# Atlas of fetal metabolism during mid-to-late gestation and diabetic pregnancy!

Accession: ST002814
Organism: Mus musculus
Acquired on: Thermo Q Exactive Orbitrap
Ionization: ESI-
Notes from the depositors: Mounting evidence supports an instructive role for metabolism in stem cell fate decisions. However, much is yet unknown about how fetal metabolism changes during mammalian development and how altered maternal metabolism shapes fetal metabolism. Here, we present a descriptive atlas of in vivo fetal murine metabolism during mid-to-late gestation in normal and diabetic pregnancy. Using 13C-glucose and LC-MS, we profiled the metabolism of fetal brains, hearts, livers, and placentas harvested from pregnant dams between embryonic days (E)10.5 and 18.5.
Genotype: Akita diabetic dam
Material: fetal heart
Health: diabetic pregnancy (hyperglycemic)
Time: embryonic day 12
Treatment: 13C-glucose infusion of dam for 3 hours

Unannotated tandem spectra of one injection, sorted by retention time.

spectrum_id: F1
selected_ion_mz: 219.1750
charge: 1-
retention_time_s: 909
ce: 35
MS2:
219.0902 = 12
219.1297 = 10
219.1749 = 999
219.1976 = 6
219.2518 = 6

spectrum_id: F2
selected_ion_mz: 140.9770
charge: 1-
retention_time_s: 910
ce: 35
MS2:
56.9944 = 55
74.9924 = 999

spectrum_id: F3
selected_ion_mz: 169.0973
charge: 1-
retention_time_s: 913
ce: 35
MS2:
60.9820 = 69
71.0123 = 197
75.9862 = 84
80.9697 = 79
95.8673 = 86
125.0959 = 250
169.0973 = 999

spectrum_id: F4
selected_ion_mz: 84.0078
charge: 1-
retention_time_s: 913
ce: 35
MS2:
57.1472 = 999

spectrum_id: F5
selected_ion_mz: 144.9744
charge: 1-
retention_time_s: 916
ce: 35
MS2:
56.9945 = 999
60.9917 = 122
99.0415 = 48
100.9843 = 196
101.0594 = 47

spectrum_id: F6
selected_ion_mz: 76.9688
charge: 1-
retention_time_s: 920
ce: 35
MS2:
59.1695 = 15
59.9840 = 15
62.2758 = 14
66.3039 = 14
69.0663 = 16
76.9687 = 999

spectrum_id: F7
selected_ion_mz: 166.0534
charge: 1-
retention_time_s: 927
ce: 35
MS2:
79.9560 = 317
80.9638 = 29
166.0533 = 999

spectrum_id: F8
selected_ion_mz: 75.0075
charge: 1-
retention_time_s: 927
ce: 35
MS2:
72.9211 = 21
72.9917 = 63
75.0074 = 999

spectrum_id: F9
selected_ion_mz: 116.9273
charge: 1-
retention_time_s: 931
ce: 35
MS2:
59.0126 = 23
60.9918 = 455
72.9684 = 208
73.0282 = 164
74.9924 = 37
90.9699 = 28
99.9245 = 140
116.9273 = 999

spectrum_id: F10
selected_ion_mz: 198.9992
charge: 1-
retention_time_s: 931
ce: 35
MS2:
58.9926 = 207
68.9945 = 261
128.9957 = 999
146.9864 = 153

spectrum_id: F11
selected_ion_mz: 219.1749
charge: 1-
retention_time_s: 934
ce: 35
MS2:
219.0847 = 12
219.1400 = 14
219.1750 = 999
219.2202 = 9
219.2536 = 7

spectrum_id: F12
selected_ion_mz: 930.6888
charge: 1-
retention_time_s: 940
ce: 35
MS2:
80.9327 = 261
147.1909 = 274
176.0023 = 291
323.1391 = 303
612.7980 = 416
687.5032 = 304
718.7564 = 999
734.0406 = 313
824.7200 = 381

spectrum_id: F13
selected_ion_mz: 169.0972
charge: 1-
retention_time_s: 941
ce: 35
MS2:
60.9919 = 77
62.9961 = 90
115.9242 = 67
122.9663 = 174
124.9707 = 181
125.0957 = 139
140.9771 = 119
142.9814 = 156
169.0974 = 999

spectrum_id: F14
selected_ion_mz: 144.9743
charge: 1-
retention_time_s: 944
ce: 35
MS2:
56.9945 = 999
60.9918 = 140
100.9844 = 190

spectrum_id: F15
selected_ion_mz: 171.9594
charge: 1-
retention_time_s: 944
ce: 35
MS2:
65.9948 = 999
111.0804 = 139
149.8105 = 191
169.0735 = 129

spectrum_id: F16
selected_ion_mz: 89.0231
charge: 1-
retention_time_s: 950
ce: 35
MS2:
52.0637 = 63
59.0126 = 205
70.9012 = 77
74.0061 = 91
74.9894 = 999
75.9610 = 162

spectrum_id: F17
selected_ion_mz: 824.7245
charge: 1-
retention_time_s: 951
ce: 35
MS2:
67.9789 = 252
150.8824 = 307
159.1209 = 258
188.9383 = 575
340.8234 = 336
506.8329 = 911
588.7986 = 331
602.3773 = 322
612.7960 = 999
613.0133 = 392
814.3500 = 386

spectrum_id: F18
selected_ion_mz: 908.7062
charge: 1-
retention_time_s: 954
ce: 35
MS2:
77.0055 = 469
85.9141 = 494
90.0772 = 485
135.1058 = 567
304.8115 = 562
369.4531 = 622
493.4115 = 573
684.8384 = 708
718.7562 = 999

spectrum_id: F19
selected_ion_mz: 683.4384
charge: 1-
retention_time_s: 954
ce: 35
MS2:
56.9944 = 260
92.8661 = 269
188.9384 = 999
206.9497 = 491
257.8238 = 311
375.3304 = 314
399.1852 = 287
546.6542 = 348

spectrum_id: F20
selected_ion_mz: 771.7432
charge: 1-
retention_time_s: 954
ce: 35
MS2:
116.9560 = 893
340.1595 = 948
411.8712 = 917
493.0717 = 999

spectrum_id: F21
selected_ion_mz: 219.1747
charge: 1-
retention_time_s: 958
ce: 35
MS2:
219.0778 = 7
219.1011 = 5
219.1401 = 12
219.1750 = 999
219.2196 = 11
219.2600 = 12

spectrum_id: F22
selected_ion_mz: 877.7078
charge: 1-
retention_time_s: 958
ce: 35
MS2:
70.6280 = 400
87.7873 = 327
91.2412 = 999
91.2473 = 731
115.4502 = 402
514.1972 = 462
614.9085 = 376
706.9249 = 453

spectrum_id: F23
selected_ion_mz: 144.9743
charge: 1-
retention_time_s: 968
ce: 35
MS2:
56.9945 = 999
60.9918 = 130
100.9843 = 198

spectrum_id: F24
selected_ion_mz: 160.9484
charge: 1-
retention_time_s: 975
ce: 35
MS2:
60.9918 = 999
72.9684 = 657
116.9583 = 124

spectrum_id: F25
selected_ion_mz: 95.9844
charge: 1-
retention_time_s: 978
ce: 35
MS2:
77.9683 = 999

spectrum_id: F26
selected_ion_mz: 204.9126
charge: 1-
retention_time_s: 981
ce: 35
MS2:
56.9945 = 725
59.9840 = 134
72.9684 = 75
114.9637 = 158
204.9127 = 999

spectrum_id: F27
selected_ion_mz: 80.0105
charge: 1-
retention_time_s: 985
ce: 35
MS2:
69.2399 = 999

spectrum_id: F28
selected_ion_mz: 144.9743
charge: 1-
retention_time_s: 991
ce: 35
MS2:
56.9945 = 999
60.9918 = 130
100.9843 = 190

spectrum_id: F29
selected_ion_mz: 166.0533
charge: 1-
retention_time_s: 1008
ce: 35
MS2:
79.9560 = 318
80.9638 = 30
166.0533 = 999

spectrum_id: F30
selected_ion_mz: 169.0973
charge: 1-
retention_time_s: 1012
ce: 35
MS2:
68.0395 = 65
71.0126 = 80
82.0276 = 60
120.1357 = 62
125.0958 = 98
169.0972 = 999
